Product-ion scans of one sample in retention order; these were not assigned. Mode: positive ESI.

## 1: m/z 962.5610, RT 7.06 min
183.1512:16 211.1477:52 217.1370:14 245.1292:16 261.1597:15 344.2033:14 358.2131:100 359.2169:21 443.3050:14 457.2772:13 471.2953:47 477.2946:22 491.2629:15 505.2810:23 602.3351:67 603.3315:20 604.3483:33 618.3714:13 701.3998:16 715.4205:54 716.4268:26 717.4316:14 814.4864:50 815.4951:24 848.4763:23 862.4922:24 933.5574:14 962.5587:48

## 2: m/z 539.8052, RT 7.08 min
123.0783:3 135.1169:3 179.0700:3 223.0943:3 353.1886:4 356.1838:3 363.1898:4 387.2215:3 409.7245:4 412.7223:12 413.2185:5 413.7228:3 417.7092:4 419.7289:3 420.2357:4 452.2766:4 452.7769:3 469.2654:7 476.7693:4 525.8101:15 526.3066:5 526.8088:4 530.7972:3 531.8041:4 537.2491:3 537.3474:8 538.2759:3 539.8049:100

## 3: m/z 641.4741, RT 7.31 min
95.0864:3 109.1061:2 123.0434:4 137.0560:3 163.0725:3 179.0689:3 181.0838:3 267.1212:4 275.2059:2 309.1743:2 321.2430:7 322.2401:3 341.1563:12 343.1705:6 343.2227:100 344.2247:23 345.1563:3 345.2257:5 347.2579:2 355.2183:5 367.1711:2 367.2116:3 552.2343:4 579.2344:2 638.4474:7 639.2472:3 639.4479:6 641.4731:4

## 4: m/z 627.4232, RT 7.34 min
95.0500:8 95.0863:6 111.1192:8 123.0432:9 137.0578:11 179.0693:7 181.0813:7 183.0628:7 197.0792:7 223.0932:7 237.1128:8 321.2403:26 327.1435:23 329.1564:25 343.2244:7 349.2006:9 351.1759:13 351.2151:100 352.2219:11 542.0117:11 560.0170:6 609.4106:6 624.0355:84 624.4373:10 625.0410:17 625.2596:7 625.4064:22 627.4222:93

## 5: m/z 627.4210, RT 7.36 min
123.0412:6 163.0747:6 197.0773:6 205.0849:8 237.1100:12 249.1178:6 267.1546:7 309.1669:9 311.1541:8 321.2389:9 326.1626:6 327.1390:6 329.1597:15 331.1555:6 333.2010:7 338.2758:6 343.2228:10 349.1957:10 351.2154:88 352.2169:16 542.0153:9 623.0499:7 624.0314:100 624.4490:14 625.0468:17 625.2627:14 625.4094:31 627.4233:94

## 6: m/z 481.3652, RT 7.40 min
109.1028:3 123.0452:2 135.1173:2 147.1181:2 149.1319:3 161.1333:3 165.0920:2 179.0677:2 181.0879:3 193.0863:2 195.0989:4 205.0849:3 209.0811:2 237.1095:4 239.0911:2 250.1183:2 251.1257:2 295.1513:2 337.2045:2 351.1799:3 397.3421:2 411.2505:2 479.2264:3 479.3170:3 479.3439:5 481.3667:100

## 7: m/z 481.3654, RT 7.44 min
107.0470:5 121.1014:8 123.0406:5 159.1146:5 177.0888:5 179.0678:7 179.1045:5 181.0853:9 193.0886:5 209.0765:5 223.0905:5 235.1307:9 237.1129:11 238.1103:5 245.2190:4 277.1523:4 479.3477:10 481.3647:100

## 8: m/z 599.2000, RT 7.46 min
311.1486:5 469.1318:5 470.1457:15 471.1409:10 472.1447:11 484.1622:12 486.1639:5 488.1596:5 497.1285:4 497.1742:8 498.1774:6 499.1845:21 500.1802:10 501.1791:21 502.1829:8 553.1909:7 555.1943:5 556.1895:6 570.1616:33 571.2036:100 572.1686:27 572.2069:42 573.1995:70 574.2018:27 575.2078:27 576.2104:5 597.4064:7 599.1987:90

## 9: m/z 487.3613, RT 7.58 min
113.0632:4 123.0419:16 133.1028:4 137.0595:4 175.1148:4 181.0829:6 193.0868:4 209.0778:5 211.0894:5 237.1128:6 251.1211:4 253.1389:5 269.1384:4 427.3084:4 485.3195:7 485.3707:6 487.3617:100

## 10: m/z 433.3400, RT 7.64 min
95.0846:6 107.0491:24 121.1040:8 123.1186:5 139.1118:5 161.1416:4 163.1519:5 209.0803:4 247.2400:7 265.2493:8 367.3360:5 369.2374:5 431.3065:15 433.3406:100

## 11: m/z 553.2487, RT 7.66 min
454.2426:3 478.2380:14 479.2423:5 509.2564:4 510.2495:2 523.2698:4 525.2498:3 533.2548:3 551.2655:100 551.3796:2

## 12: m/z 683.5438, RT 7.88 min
121.1023:4 123.0427:7 137.0587:13 147.1173:4 181.0851:5 197.0760:4 209.0783:12 237.1108:4 253.1430:4 267.1248:5 295.1241:5 297.1413:4 309.1353:4 311.1427:4 323.1450:4 325.1654:9 328.1712:3 329.1586:5 337.1591:4 349.1613:6 353.2657:100 354.2687:19 355.1376:4 369.1891:5 680.4235:4 680.4747:4 680.5323:5 681.4720:7

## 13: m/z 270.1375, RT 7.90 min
182.0820:7 187.0793:7 188.0843:6 189.0895:14 190.1003:15 195.0930:13 196.0999:48 197.1110:5 202.1009:10 203.1084:30 204.1174:19 209.1070:10 210.1153:17 211.1118:5 216.0990:10 217.1051:8 218.0971:15 218.1292:29 223.0890:6 226.1110:12 230.0949:12 231.1213:18 232.1124:7 233.1161:5 237.1006:6 240.1257:100 252.1282:13 261.1340:9

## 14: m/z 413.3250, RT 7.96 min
109.1027:5 119.0890:5 123.0414:8 135.1156:7 139.1100:4 145.1033:4 147.1148:5 149.1370:6 163.1486:5 177.0851:4 179.0767:4 193.0860:4 209.0816:11 219.1386:4 223.0983:11 225.1124:6 237.1102:9 281.1363:6 377.3273:6 413.3246:100

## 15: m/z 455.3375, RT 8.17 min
103.0145:8 107.0879:6 111.0463:5 121.0651:9 123.0437:16 124.0434:6 135.1175:11 149.0589:6 159.0849:5 163.0752:6 179.0650:6 184.8923:9 185.1357:6 197.0768:11 209.0802:6 223.0954:11 237.1077:8 253.1024:6 267.1241:6 283.1138:7 295.1535:9 325.1607:6 339.1369:7 365.1569:7 453.2428:6 453.3318:9 455.3340:100

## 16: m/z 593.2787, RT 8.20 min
133.1052:2 177.1260:2 181.0863:2 193.0805:2 193.1216:2 251.1024:1 259.1570:2 333.2061:2 335.1809:1 337.2125:1 349.2422:1 433.2455:2 460.2236:6 461.2420:3 462.2495:2 492.2541:2 505.2312:3 533.2542:19 534.2547:5 535.2784:2 536.2759:2 564.2341:2 565.2871:2 567.3004:2 590.4070:2 591.3262:2 591.4116:3 593.2758:100

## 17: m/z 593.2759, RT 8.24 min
123.0410:13 137.0558:7 181.0822:6 197.0833:7 207.0980:6 237.1084:11 255.1207:6 265.1030:5 293.1370:6 295.1513:7 311.1483:7 323.1458:9 505.2182:8 533.2586:25 534.2711:9 535.2657:5 557.2606:7 591.2812:6 591.4002:15 593.2761:100

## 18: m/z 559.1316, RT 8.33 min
123.0429:19 123.0828:9 179.1059:10 181.0845:10 193.0842:9 195.1001:11 209.0822:6 211.0923:6 223.0673:10 223.0921:6 225.0470:8 227.0445:7 235.1319:7 237.1092:13 267.1229:8 267.1599:7 279.1218:6 283.1170:7 301.2134:8 311.1563:6 313.1660:8 501.3950:6 556.3094:8 556.4153:6 557.2686:10 557.3472:6 557.4159:8 559.1327:100

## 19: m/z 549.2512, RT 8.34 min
137.0561:1 181.0819:2 209.0767:2 211.0989:1 238.1149:1 355.0654:1 435.2422:1 458.2179:1 462.2256:1 463.2418:1 475.2410:1 477.2597:3 478.2563:2 488.2263:2 489.2271:6 490.2274:3 493.2632:2 494.2238:2 503.2424:6 504.2427:4 505.2482:2 506.2654:1 521.2514:3 522.2608:2 523.2809:2 546.4405:1 547.2584:1 549.2512:100

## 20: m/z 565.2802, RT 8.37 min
109.1022:6 123.0449:6 165.0561:5 181.0832:5 209.0803:5 237.1065:5 269.1405:5 289.1536:5 295.1499:6 311.1473:4 353.1591:4 379.2076:5 439.2380:4 489.2701:5 490.2793:5 507.3369:4 533.2501:5 534.2618:11 535.2626:7 538.2881:4 562.1359:4 562.3680:17 562.8704:7 563.2830:7 563.3361:4 563.3643:5 563.4051:5 565.2819:100

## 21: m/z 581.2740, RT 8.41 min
123.0415:9 179.1067:4 181.0848:5 191.0687:4 195.0989:5 197.0804:5 237.1084:6 246.1677:4 251.1233:4 253.1083:4 267.1256:4 295.1586:4 307.1223:4 307.1584:3 323.1511:4 381.2903:4 477.2730:4 549.2365:5 550.2596:24 551.2649:9 552.2755:5 553.2783:9 578.4024:4 579.2217:4 579.2770:4 579.3373:5 579.4155:7 581.2756:100

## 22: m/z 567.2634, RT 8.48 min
123.0408:4 137.0575:5 181.0912:4 209.0782:5 237.1127:6 269.1328:3 282.2809:7 283.1151:3 295.1541:3 310.3117:4 381.3073:3 454.2370:6 461.2134:3 466.2085:3 477.2594:5 494.2329:8 495.2777:10 496.2748:4 505.2607:19 506.2579:6 507.2590:3 523.2700:15 524.2436:6 524.2680:5 539.2644:7 565.2479:32 565.3829:3 567.2618:100

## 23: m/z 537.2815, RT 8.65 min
123.0427:12 137.0597:6 137.0972:7 163.0736:6 177.0895:5 179.0663:6 181.0856:8 195.1003:5 197.0802:8 209.0771:6 235.1435:5 237.1110:11 251.0854:6 251.1278:5 253.1433:32 254.1439:5 265.1069:11 279.1231:5 307.1490:5 311.1554:5 351.1808:8 476.2650:5 479.2672:5 505.3242:5 507.2855:7 535.2709:100 535.3995:50 537.2836:49

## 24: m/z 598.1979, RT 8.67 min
123.0438:19 137.0624:8 181.0851:9 183.0635:5 195.0992:8 197.0748:6 209.0807:10 237.1148:7 263.1191:7 268.1251:5 277.1376:9 283.1158:9 295.1504:19 309.1689:7 323.1524:8 341.1629:6 351.1762:8 496.1669:9 498.1838:8 552.1877:12 569.1724:6 570.2014:12 571.2073:6 572.2047:7 573.2102:5 595.3157:6 596.1846:9 598.1971:100

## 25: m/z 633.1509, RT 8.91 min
149.1337:2 181.0824:3 183.0650:2 193.0818:2 197.0783:4 209.0801:4 223.0674:2 225.0428:2 225.0660:2 235.1314:2 237.1131:4 251.1169:2 253.1416:3 279.1182:2 295.1183:3 299.0619:2 301.0549:2 311.1421:2 333.1648:2 341.1681:2 355.0723:4 356.0699:2 357.0648:5 358.0660:2 360.0268:2 373.0992:2 631.4455:3 633.1489:100

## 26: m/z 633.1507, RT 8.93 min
121.1049:5 123.0435:23 137.0584:12 179.0690:9 181.0866:5 183.0643:5 195.1006:6 197.0796:12 209.0805:12 225.0680:5 237.1111:8 242.8496:7 255.1193:9 287.0146:6 329.1549:10 341.1584:5 351.1330:6 355.0642:5 369.1824:7 380.2025:5 391.2576:6 630.3139:5 630.4813:7 631.1223:5 631.3262:6 631.4199:9 631.4953:9 633.1501:100

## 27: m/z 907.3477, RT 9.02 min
123.0440:1 180.0837:1 251.1190:1 255.1183:1 267.1205:1 269.1383:1 283.1140:1 295.1530:1 515.1894:1 886.3728:1 887.3718:1 907.3495:100

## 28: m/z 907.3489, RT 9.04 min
123.0423:1 279.1136:1 295.1181:1 339.1707:1 351.1775:1 515.1959:1 907.3486:100

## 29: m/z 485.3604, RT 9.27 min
123.0426:7 137.0551:3 165.0519:3 179.0695:3 179.1054:5 181.0844:10 184.8890:2 195.0986:4 196.0997:3 209.0778:3 209.1180:3 223.0990:3 235.1293:4 237.1102:11 239.1261:4 251.1275:3 253.1050:4 253.1440:4 267.1231:3 295.1163:3 295.1557:8 297.1352:3 311.1446:4 483.2174:4 483.2588:5 483.2986:3 483.3357:3 485.3605:100

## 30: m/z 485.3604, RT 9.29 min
121.0636:4 123.0419:6 164.0776:2 177.0871:4 179.0688:7 181.0819:5 183.0641:3 193.0837:5 195.0999:7 197.0799:5 207.1036:3 209.0810:5 209.1142:3 211.0922:3 223.0930:7 235.1314:3 237.1104:11 238.1154:4 277.1420:3 279.1545:3 283.1167:3 295.1541:8 311.1460:3 353.1594:3 483.2567:3 483.2887:3 483.3430:10 485.3602:100

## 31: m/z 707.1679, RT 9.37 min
123.0429:3 137.0568:6 197.0788:4 221.1121:3 223.0971:3 225.0671:3 237.1153:4 251.1246:4 253.1064:3 253.1455:3 267.1145:4 291.1622:3 293.1378:3 295.1495:7 301.0598:4 311.1410:3 329.1539:3 357.0708:5 359.0284:6 361.0194:2 369.1924:4 372.0968:4 373.1031:2 401.1842:3 453.2537:2 704.4874:4 705.3626:4 707.1691:100

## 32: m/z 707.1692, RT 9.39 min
123.0427:6 153.0507:2 181.0866:3 184.8895:2 195.0946:2 197.0828:2 211.0980:2 223.0630:3 237.1101:2 249.1111:2 251.1212:2 255.1259:2 299.0562:2 300.0692:2 301.0588:4 323.1483:2 323.1780:2 329.1559:3 355.0694:5 357.0698:4 359.0287:2 360.0322:2 361.0228:2 369.1924:2 397.1821:2 704.5193:2 705.5312:2 707.1711:100

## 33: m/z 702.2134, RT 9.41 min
137.0557:14 195.0994:13 209.0813:16 223.0627:48 225.0415:17 235.1303:14 237.1119:17 253.1396:17 279.1220:13 281.0497:18 285.0056:11 287.0137:12 295.1537:14 299.0617:39 301.0679:12 307.1535:12 311.1492:15 341.1571:12 355.0710:100 356.0744:46 357.0668:27 359.0323:52 360.0313:13 361.0176:14 371.1033:22 372.1015:14 381.1899:13 430.0909:12

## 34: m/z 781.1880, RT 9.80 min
123.0438:9 181.0820:3 193.0839:4 197.0787:10 209.0780:5 224.0631:4 237.1056:5 253.1065:4 269.1422:3 283.1164:5 285.0110:3 295.1590:4 299.0658:5 323.1387:4 325.1636:4 355.0722:3 357.0715:8 358.0705:6 365.1925:4 369.1983:4 371.1029:4 373.0992:4 381.1940:5 385.1888:4 397.1830:3 409.2227:4 441.2074:4 781.1875:100

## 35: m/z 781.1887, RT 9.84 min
123.0432:2 137.0584:3 179.1043:3 181.0840:3 195.1020:2 209.0788:2 255.1205:2 281.1361:2 285.0120:3 299.0584:6 300.0591:2 301.0579:4 323.1488:2 329.1567:4 341.1578:2 351.1772:2 355.0708:3 356.0747:5 357.0690:4 357.1527:2 358.0697:2 359.0255:3 373.0962:3 374.0989:2 381.1792:2 429.0930:2 779.4984:3 781.1866:100

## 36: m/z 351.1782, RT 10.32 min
123.0427:23 137.0586:5 163.0711:6 179.0697:13 181.0840:12 189.0505:5 193.0848:5 195.0981:5 203.1044:5 209.0766:8 219.0984:5 221.1162:5 223.0955:20 233.1162:13 235.0962:68 235.1309:6 236.1036:5 237.1097:28 251.1267:8 265.1422:8 277.1431:9 291.1249:8 291.1579:6 293.1375:100 294.1391:14 295.1480:13 349.1837:22 351.1762:53

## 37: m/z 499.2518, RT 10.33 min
123.0414:100 137.0588:34 177.0897:24 179.0676:28 181.0834:48 193.0850:31 195.0996:49 197.0789:47 221.1154:21 223.0956:26 235.1318:32 237.1091:92 237.1449:17 238.1191:14 239.0875:18 251.1244:25 253.1067:15 255.1177:24 269.1355:15 279.1216:15 293.1731:15 295.1513:42 309.1685:36 311.1457:19 351.1755:19 369.1902:17 497.2449:21 499.2462:16

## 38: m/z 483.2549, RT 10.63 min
123.0418:65 137.0577:20 177.0905:19 179.0682:33 181.0831:54 183.0635:14 193.0838:40 195.1001:48 197.0780:28 209.0786:24 209.1155:15 219.1000:14 221.1142:15 223.0945:43 235.1304:17 237.1099:100 238.1154:14 239.0887:16 253.1435:14 267.1213:21 293.1392:29 295.1513:54 309.1320:20 351.1754:21 353.1924:34 423.2438:16 481.2451:37 483.2529:41

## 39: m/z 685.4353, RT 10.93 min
123.0432:2 137.0571:2 175.0336:1 177.0923:1 181.0832:2 193.0828:2 195.0994:2 197.0771:1 209.0813:1 223.0965:1 237.1100:2 255.1234:2 267.1224:1 295.1503:2 309.1666:1 311.1475:3 323.1492:1 325.1604:2 329.1653:1 351.1807:1 367.1734:1 369.1909:1 381.1888:2 385.1766:1 397.1810:1 683.3411:1 683.4346:1 685.4359:100

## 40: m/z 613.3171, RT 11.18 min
123.0424:100 137.0582:54 158.9630:39 179.1062:23 181.0834:81 193.0869:37 195.0978:57 197.0777:55 209.0837:41 223.0910:25 233.1150:22 235.1320:31 237.1067:59 238.1137:29 251.1252:31 267.1203:24 293.1344:39 295.1513:51 297.1309:27 309.1715:27 311.1487:58 312.1525:27 313.1621:37 325.1575:29 329.1557:30 351.1762:31 369.1836:25 611.2982:22

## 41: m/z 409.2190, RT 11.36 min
103.0124:12 121.0639:9 123.0427:29 137.0582:15 163.0732:11 177.0898:18 179.0678:60 179.1047:30 181.0815:12 183.0615:9 195.0987:29 197.0809:10 203.0317:15 209.0794:30 223.0955:57 235.0940:12 235.1347:12 237.1096:100 251.1197:10 277.1393:15 279.1212:12 291.1604:11 293.1329:10 295.1496:17 349.1981:18 351.1773:39 407.2016:36 409.2189:46

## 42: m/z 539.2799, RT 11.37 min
123.0427:9 137.0603:5 163.0734:5 177.0881:5 179.0687:6 179.1049:4 181.0834:10 193.0827:5 195.1011:8 197.0779:6 209.0769:6 226.9507:4 235.1312:5 237.1082:15 251.1252:7 253.1411:4 255.1191:4 267.1205:4 281.2943:16 282.2798:100 283.2838:19 295.1485:11 299.3064:14 311.1466:4 351.1800:5 537.2675:9 537.3341:5 539.2798:7

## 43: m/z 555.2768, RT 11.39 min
123.0427:75 137.0579:46 158.9647:27 163.0743:28 177.0892:25 179.0700:47 181.0837:52 193.0852:38 195.0988:54 209.0788:30 223.0942:32 226.9511:26 237.1107:100 249.1127:21 251.0927:23 251.1228:33 253.1389:25 255.1225:29 267.1189:27 279.1203:23 293.1392:41 295.1537:46 311.1447:30 369.1889:27 425.2533:23 552.6302:40 553.2932:45 555.2770:32

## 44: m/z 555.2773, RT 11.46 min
123.0424:57 137.0572:38 179.0687:35 181.0834:59 195.1003:30 197.0807:42 209.0791:21 211.0937:29 216.9241:21 221.1149:29 226.9549:27 235.1298:29 237.1105:100 251.1251:28 253.1436:30 255.1197:28 267.1197:22 277.1414:20 279.1217:22 293.1316:26 295.1514:30 307.1517:24 309.1632:21 311.1472:26 351.1805:22 409.2186:20 552.6385:35 553.2853:39

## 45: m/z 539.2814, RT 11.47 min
121.0610:12 123.0424:43 163.0758:11 179.0677:10 181.0841:14 195.0981:14 197.0798:22 209.0801:16 223.0940:13 235.1305:28 237.1092:44 251.0899:11 251.1257:20 267.1246:13 277.1393:15 281.2958:18 282.2802:100 293.1362:20 295.1156:10 295.1526:27 299.3086:16 307.1534:11 309.1653:12 351.1771:16 353.1934:20 537.2610:16 537.2922:17 539.2826:21

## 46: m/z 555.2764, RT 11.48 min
123.0421:71 137.0580:43 163.0733:22 177.0900:21 179.0700:38 179.1048:21 181.0848:62 195.1001:54 197.0771:38 209.0789:46 221.1157:27 223.0925:23 226.9511:33 235.1300:28 237.1100:100 253.0994:26 253.1414:27 255.1205:33 267.1226:23 277.1400:24 295.1514:53 307.1537:35 309.1666:34 311.1484:32 365.1630:22 552.6368:31 553.2947:36 555.2803:23

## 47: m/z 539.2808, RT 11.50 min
123.0424:42 137.0570:23 163.0732:12 177.0900:18 179.0672:11 181.0834:24 193.0819:24 195.1000:29 197.0798:13 209.0796:18 221.1170:13 223.0947:15 235.1286:21 237.1117:36 251.1262:18 253.1076:15 267.1185:15 277.1399:18 281.1345:13 281.2943:16 282.2788:100 283.1172:12 293.1353:29 295.1505:32 299.3040:19 311.1477:13 537.2732:24 539.2797:25

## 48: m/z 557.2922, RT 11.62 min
90.9779:56 123.0418:100 137.0576:36 158.9648:40 181.0834:92 193.0835:43 195.1003:62 197.0782:37 209.0810:26 211.0961:29 223.0952:56 226.9540:26 235.1294:28 237.1090:95 251.1242:47 253.1399:39 255.1217:37 265.1065:27 267.1203:38 269.1344:26 295.1483:54 309.1351:36 309.1618:27 311.1475:44 329.1542:26 351.1778:28 353.1913:25 555.2787:47

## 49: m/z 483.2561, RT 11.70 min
123.0428:68 137.0570:18 177.0880:31 179.0682:58 181.0842:73 193.0828:35 195.0997:26 209.0783:45 221.1160:22 223.0956:21 235.1289:31 237.1093:100 251.1253:31 267.1151:19 277.1405:18 279.1211:16 279.1580:16 293.1365:22 295.1534:68 309.1300:17 311.1473:17 311.1830:15 337.1678:15 351.1797:35 353.1929:20 423.2412:16 481.2395:27 483.2591:32

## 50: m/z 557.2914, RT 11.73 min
90.9773:21 121.0615:24 123.0420:56 137.0573:48 158.9627:25 181.0838:100 193.0846:42 195.0991:72 197.0800:41 209.0780:25 223.0934:68 226.9498:22 235.1302:31 237.1104:74 238.1161:20 239.1251:20 251.1263:46 253.1403:22 255.1220:41 267.1213:29 269.1369:20 295.1519:47 307.1536:20 309.1694:30 311.1459:43 329.1560:22 555.3082:36 557.2969:36

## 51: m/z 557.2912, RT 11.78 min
90.9770:27 123.0424:74 137.0571:44 158.9633:46 177.0894:32 179.0698:56 181.0838:87 193.0831:54 195.0992:83 197.0788:46 209.0781:53 223.0962:31 226.9511:44 235.1326:29 237.1107:100 251.1260:58 255.1220:46 265.1014:27 267.1198:28 293.1381:36 295.1487:70 311.1486:45 351.1799:31 365.1947:30 367.2105:26 555.2750:34 555.3082:33 557.2910:42

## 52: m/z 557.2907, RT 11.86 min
121.0619:30 123.0432:84 137.0582:52 158.9648:31 177.0910:27 179.0681:55 179.1022:30 181.0848:97 193.0842:46 195.1003:58 197.0791:54 209.0793:36 226.9496:39 235.1302:41 237.1117:85 239.1264:29 251.1243:58 253.1048:34 255.1216:40 267.1216:35 295.1528:100 311.1499:51 313.1664:27 351.1781:29 353.1947:29 369.1905:30 425.2177:25 555.2812:44

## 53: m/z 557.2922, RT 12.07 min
121.0625:23 123.0426:100 137.0605:56 158.9655:39 179.0691:34 181.0846:94 183.0647:30 193.0850:34 195.1008:58 197.0787:51 209.0811:42 235.1289:29 237.1105:94 251.1228:29 253.1074:27 255.1190:31 267.1227:23 283.1167:22 295.1499:76 296.1591:23 309.1668:25 311.1464:40 313.1644:23 353.1963:25 367.2094:23 425.2191:23 555.2864:49 557.2946:30

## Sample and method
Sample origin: Ceratotherium simum simum
Acquired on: maXis
Preparation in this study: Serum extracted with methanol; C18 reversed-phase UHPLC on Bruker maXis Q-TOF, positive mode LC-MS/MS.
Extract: methanol
Material: serum
Data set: SD Zoo - Rhino serum - 2020
Tags: Rhino, serum metabolome
